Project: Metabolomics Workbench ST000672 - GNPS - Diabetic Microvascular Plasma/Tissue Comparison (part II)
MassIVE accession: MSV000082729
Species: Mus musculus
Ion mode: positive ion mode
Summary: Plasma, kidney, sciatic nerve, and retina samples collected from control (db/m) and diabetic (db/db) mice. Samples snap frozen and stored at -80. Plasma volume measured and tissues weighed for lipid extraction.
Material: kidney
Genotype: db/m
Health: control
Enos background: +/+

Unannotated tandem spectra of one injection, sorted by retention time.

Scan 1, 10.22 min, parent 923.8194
pk 575.501 8
pk 576.511 14
pk 577.517 60
pk 578.521 100
pk 601.519 14
pk 602.520 26
pk 603.532 15
pk 604.536 32
pk 623.501 14
pk 624.504 34
pk 626.518 10
pk 649.515 14
pk 650.521 33
pk 906.762 48

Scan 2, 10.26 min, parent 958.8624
pk 262.252 13
pk 612.605 8
pk 630.616 100
pk 941.762 3
pk 958.857 72

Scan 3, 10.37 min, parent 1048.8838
pk 88.115 2
pk 649.484 1
pk 732.546 2
pk 733.559 4
pk 865.816 15
pk 941.767 1
pk 943.872 4
pk 961.870 5
pk 988.790 1
pk 989.789 3
pk 989.818 2
pk 1045.563 1
pk 1045.600 2
pk 1048.880 100

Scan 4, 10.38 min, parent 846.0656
pk 88.113 5
pk 184.061 6
pk 184.072 36
pk 185.077 17
pk 369.123 8
pk 758.533 11
pk 758.571 100
pk 759.547 46
pk 771.833 23
pk 786.461 12
pk 827.849 39
pk 828.844 24

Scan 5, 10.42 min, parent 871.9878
pk 184.071 61
pk 537.490 75
pk 537.516 36
pk 551.513 64
pk 552.511 46
pk 563.502 100
pk 573.490 43
pk 577.497 87
pk 577.538 31
pk 784.565 70
pk 813.678 37
pk 853.859 30
pk 854.777 45
pk 856.769 30

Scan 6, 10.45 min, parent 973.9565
pk 88.114 11
pk 89.117 1
pk 102.128 1
pk 602.585 2
pk 612.613 1
pk 630.616 7
pk 868.827 1
pk 872.702 2
pk 886.851 2
pk 905.746 3
pk 907.769 1
pk 938.875 2
pk 956.900 1
pk 973.956 100

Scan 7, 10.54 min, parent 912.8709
pk 262.254 18
pk 264.266 12
pk 544.509 13
pk 565.516 14
pk 591.537 5
pk 593.548 6
pk 612.604 8
pk 628.600 19
pk 630.617 100
pk 632.631 56
pk 639.535 5
pk 811.591 5
pk 830.727 47
pk 895.773 6

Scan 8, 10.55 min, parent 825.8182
pk 523.469 5
pk 524.475 9
pk 551.502 55
pk 552.506 100
pk 579.530 3
pk 580.538 9

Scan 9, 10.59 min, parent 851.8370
pk 549.488 5
pk 550.490 9
pk 551.503 29
pk 552.506 54
pk 577.519 52
pk 578.522 100
pk 579.533 4
pk 580.537 8
pk 606.550 3
pk 834.765 2

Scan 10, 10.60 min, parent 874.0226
pk 88.113 25
pk 184.073 100
pk 574.484 27
pk 575.492 18
pk 576.496 22
pk 576.513 68
pk 600.507 22
pk 616.624 24
pk 786.587 77
pk 786.618 46
pk 815.698 78
pk 855.730 37
pk 855.781 20
pk 856.752 49

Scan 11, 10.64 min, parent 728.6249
pk 219.221 2
pk 287.278 5
pk 301.285 14
pk 313.288 7
pk 329.251 7
pk 337.277 6
pk 369.343 6
pk 381.351 4
pk 383.366 100
pk 392.293 3
pk 627.529 3
pk 711.586 5
pk 711.614 11
pk 728.622 33

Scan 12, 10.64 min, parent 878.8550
pk 551.502 6
pk 575.502 8
pk 576.505 29
pk 577.515 86
pk 578.521 37
pk 579.529 80
pk 580.537 24
pk 581.541 26
pk 603.530 11
pk 604.537 42
pk 605.544 100
pk 606.548 3
pk 607.560 5
pk 861.783 5

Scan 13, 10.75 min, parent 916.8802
pk 264.268 4
pk 589.516 6
pk 601.519 76
pk 603.533 30
pk 614.621 5
pk 615.534 18
pk 617.549 100
pk 619.564 79
pk 629.549 8
pk 631.566 4
pk 632.635 3
pk 643.563 5
pk 898.893 28
pk 899.799 19

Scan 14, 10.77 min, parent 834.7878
pk 184.073 80
pk 535.509 7
pk 537.524 73
pk 547.470 8
pk 561.523 100
pk 563.539 68
pk 565.560 5
pk 575.498 21
pk 577.521 12
pk 589.553 11
pk 591.571 6
pk 775.566 6
pk 817.765 16
pk 834.789 100

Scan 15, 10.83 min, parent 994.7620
pk 871.762 4
pk 909.784 80
pk 912.764 2
pk 912.799 5
pk 934.619 2
pk 934.764 2
pk 936.815 9
pk 950.784 2
pk 976.958 2
pk 977.855 2
pk 994.763 100

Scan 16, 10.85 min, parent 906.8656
pk 576.501 12
pk 577.509 20
pk 579.528 9
pk 603.532 17
pk 604.535 60
pk 605.541 100
pk 606.549 45
pk 607.558 69
pk 608.567 26
pk 609.569 25
pk 632.566 13
pk 633.571 31
pk 635.587 5
pk 889.807 6

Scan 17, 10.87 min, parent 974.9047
pk 88.113 7
pk 100.114 2
pk 579.522 1
pk 592.558 1
pk 872.789 3
pk 872.832 1
pk 873.774 18
pk 889.757 2
pk 940.004 1
pk 956.731 1
pk 956.945 4
pk 957.954 1
pk 958.021 1
pk 974.909 100

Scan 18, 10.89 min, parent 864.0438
pk 562.533 3
pk 563.539 32
pk 564.543 67
pk 565.557 8
pk 566.558 12
pk 576.504 4
pk 577.522 10
pk 578.518 13
pk 589.553 42
pk 590.559 100
pk 592.573 3
pk 604.536 5
pk 806.568 5
pk 846.797 27

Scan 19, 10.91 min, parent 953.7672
pk 846.538 4
pk 868.784 2
pk 871.767 84
pk 876.598 3
pk 893.552 2
pk 953.780 100

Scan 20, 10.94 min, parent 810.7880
pk 184.073 52
pk 509.490 3
pk 523.472 3
pk 537.524 100
pk 551.504 13
pk 565.555 21
pk 625.528 5
pk 627.529 5
pk 627.585 5
pk 751.525 6
pk 751.581 10
pk 793.746 4
pk 793.772 7
pk 810.790 68

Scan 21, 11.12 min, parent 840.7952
pk 184.073 4
pk 538.521 9
pk 539.527 9
pk 552.512 5
pk 565.553 15
pk 566.558 49
pk 567.561 56
pk 580.540 4
pk 655.564 6
pk 752.725 5
pk 781.608 4
pk 782.570 10
pk 823.798 10
pk 825.781 100

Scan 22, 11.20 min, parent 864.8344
pk 184.073 5
pk 537.523 4
pk 549.489 3
pk 563.538 14
pk 565.555 48
pk 577.519 15
pk 579.529 3
pk 591.569 100
pk 593.585 20
pk 605.551 4
pk 619.600 5
pk 806.571 33
pk 847.814 15
pk 864.830 87

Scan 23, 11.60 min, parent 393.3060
pk 57.073 3
pk 71.087 5
pk 113.133 3
pk 121.029 2
pk 149.023 100
pk 150.026 96
pk 151.029 63
pk 167.034 10
pk 168.037 12
pk 169.038 9
pk 262.151 3
pk 272.942 2
pk 280.165 7
pk 281.165 10

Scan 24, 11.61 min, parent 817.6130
pk 184.073 12
pk 185.076 3
pk 186.077 1
pk 600.494 1
pk 634.509 1
pk 758.515 2
pk 759.567 2
pk 817.602 100

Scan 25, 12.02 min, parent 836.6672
pk 184.073 49
pk 185.076 5
pk 651.531 100
pk 652.594 5
pk 653.602 46
pk 735.565 8
pk 749.525 6
pk 776.584 9
pk 777.593 82

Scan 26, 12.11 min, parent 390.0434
pk 88.113 100
pk 102.131 22
pk 269.984 14
pk 271.945 25
pk 276.897 33
pk 284.899 17
pk 294.917 76
pk 312.937 33
pk 329.861 39
pk 329.953 39
pk 346.017 24
pk 348.996 24
pk 355.074 43
pk 355.284 37

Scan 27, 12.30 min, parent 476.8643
pk 86.094 43
pk 88.114 88
pk 426.313 64
pk 459.285 100

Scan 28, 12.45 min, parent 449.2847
pk 59.063 86
pk 88.114 3
pk 102.127 3
pk 279.151 2
pk 284.993 2
pk 348.328 2
pk 350.340 5
pk 366.180 2
pk 366.206 3
pk 368.326 2
pk 371.965 3
pk 449.286 100

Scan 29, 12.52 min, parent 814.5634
pk 184.073 11
pk 185.076 1
pk 609.525 1
pk 629.542 2
pk 631.506 5
pk 673.517 2
pk 755.497 20
pk 756.553 1
pk 771.491 1
pk 814.565 100

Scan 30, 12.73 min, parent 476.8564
pk 88.113 74
pk 269.031 26
pk 416.868 97
pk 441.325 100

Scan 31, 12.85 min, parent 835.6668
pk 184.073 13
pk 185.077 1
pk 650.514 1
pk 652.598 12
pk 734.564 4
pk 748.515 1
pk 748.540 1
pk 776.589 21
pk 832.989 1
pk 835.659 100

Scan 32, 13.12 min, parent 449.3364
pk 59.063 53
pk 102.128 2
pk 449.339 100

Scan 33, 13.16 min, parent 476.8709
pk 86.099 23
pk 88.111 57
pk 187.030 67
pk 416.944 100
pk 416.958 50

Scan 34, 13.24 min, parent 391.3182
pk 71.088 3
pk 113.133 2
pk 121.029 2
pk 149.024 100
pk 167.034 12
pk 261.149 2
pk 279.160 7

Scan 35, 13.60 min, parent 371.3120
pk 59.063 64
pk 88.114 83
pk 102.128 27
pk 111.044 23
pk 129.056 34
pk 233.068 15
pk 241.182 15
pk 259.189 13
pk 266.998 24
pk 268.265 13
pk 284.159 11
pk 284.196 19
pk 355.076 37
pk 371.307 100

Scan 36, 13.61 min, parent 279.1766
pk 54.989 2
pk 88.113 13
pk 98.976 100
pk 121.029 3
pk 149.024 58
pk 158.012 2
pk 158.997 45
pk 159.033 59
pk 173.051 3
pk 201.046 25
pk 205.087 6
pk 219.020 3
pk 219.053 19
pk 219.090 15

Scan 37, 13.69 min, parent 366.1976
pk 88.113 45
pk 201.046 12
pk 223.104 2
pk 279.093 100
pk 366.199 31

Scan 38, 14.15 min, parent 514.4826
pk 88.114 96
pk 102.128 2
pk 328.205 9
pk 413.265 73
pk 429.256 4
pk 454.195 2
pk 497.440 2
pk 514.481 100

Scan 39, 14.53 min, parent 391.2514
pk 71.088 3
pk 113.133 2
pk 121.029 2
pk 149.024 100
pk 167.034 12
pk 261.149 2
pk 279.159 7

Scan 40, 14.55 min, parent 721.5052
pk 59.063 15
pk 184.074 100
pk 185.078 24
pk 392.292 14
pk 451.219 50
pk 580.539 64
pk 601.516 12
pk 606.554 47
pk 623.489 26
pk 623.504 26
pk 627.540 13
pk 661.264 16
pk 719.186 23
pk 719.225 15

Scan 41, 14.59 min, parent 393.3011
pk 57.072 3
pk 71.088 4
pk 113.132 3
pk 114.136 2
pk 121.028 3
pk 149.023 100
pk 150.026 93
pk 151.028 60
pk 167.033 10
pk 168.037 11
pk 169.039 7
pk 263.154 3
pk 280.162 6
pk 281.164 11

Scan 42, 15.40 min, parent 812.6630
pk 184.074 26
pk 185.075 3
pk 197.080 9
pk 341.306 8
pk 627.534 100
pk 629.503 3
pk 671.491 5
pk 753.484 5
pk 753.579 2
pk 795.623 10

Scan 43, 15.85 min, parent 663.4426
pk 88.115 2
pk 102.128 10
pk 327.073 2
pk 383.140 8
pk 439.202 27
pk 495.266 94
pk 525.898 2
pk 551.328 88
pk 562.400 22
pk 576.415 39
pk 607.390 100

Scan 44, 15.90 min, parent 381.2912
pk 88.114 73
pk 102.128 93
pk 103.132 26
pk 197.142 13
pk 238.930 14
pk 260.958 100
pk 279.090 20
pk 280.098 49
pk 280.200 17
pk 294.215 14
pk 298.187 18
pk 320.948 59
pk 321.107 19
pk 362.995 18

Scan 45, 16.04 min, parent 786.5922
pk 184.073 15
pk 645.485 2
pk 727.465 1
pk 743.462 1
pk 786.597 100

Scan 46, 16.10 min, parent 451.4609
pk 59.063 75
pk 60.067 13
pk 60.083 14
pk 84.086 8
pk 88.114 33
pk 102.128 100
pk 350.341 12
pk 352.356 17
pk 364.227 12
pk 391.060 7
pk 391.189 21
pk 392.294 10
pk 416.238 7
pk 451.458 57

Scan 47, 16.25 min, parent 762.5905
pk 184.073 15
pk 185.076 1
pk 385.276 1
pk 413.265 1
pk 577.512 1
pk 621.484 4
pk 719.458 1
pk 762.595 100

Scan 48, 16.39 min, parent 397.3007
pk 88.114 10
pk 102.129 7
pk 155.031 7
pk 173.041 9
pk 232.967 3
pk 276.949 7
pk 285.166 8
pk 296.204 4
pk 310.178 3
pk 336.970 9
pk 337.004 4
pk 338.962 4
pk 339.153 4
pk 397.296 100

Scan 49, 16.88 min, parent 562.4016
pk 88.114 17
pk 102.128 2
pk 482.402 2
pk 502.113 3
pk 545.373 1
pk 562.400 100

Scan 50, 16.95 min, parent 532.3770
pk 115.022 2
pk 143.016 22
pk 329.215 28
pk 347.228 2
pk 403.233 3
pk 515.413 100
pk 532.385 37

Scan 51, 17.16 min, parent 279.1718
pk 54.989 2
pk 88.114 12
pk 98.976 100
pk 149.023 41
pk 158.013 2
pk 158.996 46
pk 159.033 62
pk 201.046 19
pk 205.085 4
pk 219.018 3
pk 219.054 20
pk 219.090 17

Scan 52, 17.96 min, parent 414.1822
pk 88.114 100
pk 100.113 2
pk 102.129 18
pk 233.915 3
pk 293.928 3
pk 302.146 3
pk 353.908 3
pk 395.895 4
pk 397.274 2
pk 414.184 34

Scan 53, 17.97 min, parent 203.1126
pk 82.999 100
pk 83.047 7
pk 101.010 74
pk 101.948 17
pk 111.013 4
pk 142.096 4
pk 143.019 32
pk 143.055 84
pk 161.093 13
pk 161.965 7
pk 170.105 4
pk 203.110 37

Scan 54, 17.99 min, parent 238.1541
pk 84.083 20
pk 88.114 86
pk 89.117 7
pk 98.978 8
pk 136.920 18
pk 137.036 10
pk 137.072 8
pk 152.932 6
pk 154.097 11
pk 179.081 11
pk 196.147 24
pk 196.981 9
pk 221.154 15
pk 238.155 100

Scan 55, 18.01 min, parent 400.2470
pk 57.073 3
pk 74.098 4
pk 88.076 4
pk 88.113 100
pk 102.127 5
pk 121.064 4
pk 218.918 4
pk 257.959 4
pk 271.153 42
pk 338.984 8
pk 339.966 11
pk 339.984 6
pk 339.994 7
pk 383.288 41

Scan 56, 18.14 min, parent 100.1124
pk 53.042 4
pk 55.057 100
pk 83.088 81
pk 100.114 88

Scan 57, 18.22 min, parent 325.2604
pk 88.114 100
pk 177.010 15
pk 208.170 54
pk 223.112 23
pk 238.157 16
pk 242.148 25
pk 242.186 20
pk 265.037 29
pk 266.146 20
pk 280.095 15
pk 283.174 32
pk 307.148 14
pk 308.258 29
pk 325.259 80

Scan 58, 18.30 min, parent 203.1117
pk 82.999 100
pk 101.009 78
pk 101.950 6
pk 102.129 3
pk 111.007 3
pk 143.019 20
pk 143.056 98
pk 161.068 12
pk 161.093 3
pk 161.968 5
pk 162.009 4
pk 185.080 7
pk 186.083 4
pk 203.112 43

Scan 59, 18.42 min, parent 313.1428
pk 65.043 3
pk 88.115 9
pk 91.055 78
pk 98.978 2
pk 98.986 2
pk 121.027 5
pk 149.022 100
pk 205.083 28
pk 229.114 2
pk 239.062 8
pk 246.909 2
pk 296.187 8
pk 313.143 62

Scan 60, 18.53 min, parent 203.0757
pk 83.000 100
pk 101.009 79
pk 101.952 6
pk 101.976 2
pk 111.004 4
pk 119.018 4
pk 125.026 3
pk 143.019 18
pk 143.035 5
pk 143.056 93
pk 161.069 4
pk 161.965 3
pk 162.003 3
pk 203.078 9

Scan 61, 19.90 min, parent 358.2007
pk 88.113 3
pk 98.977 5
pk 152.063 3
pk 196.917 2
pk 214.955 3
pk 229.042 3
pk 256.965 90
pk 274.971 3
pk 297.992 4
pk 317.024 2
pk 341.093 100
pk 358.204 12
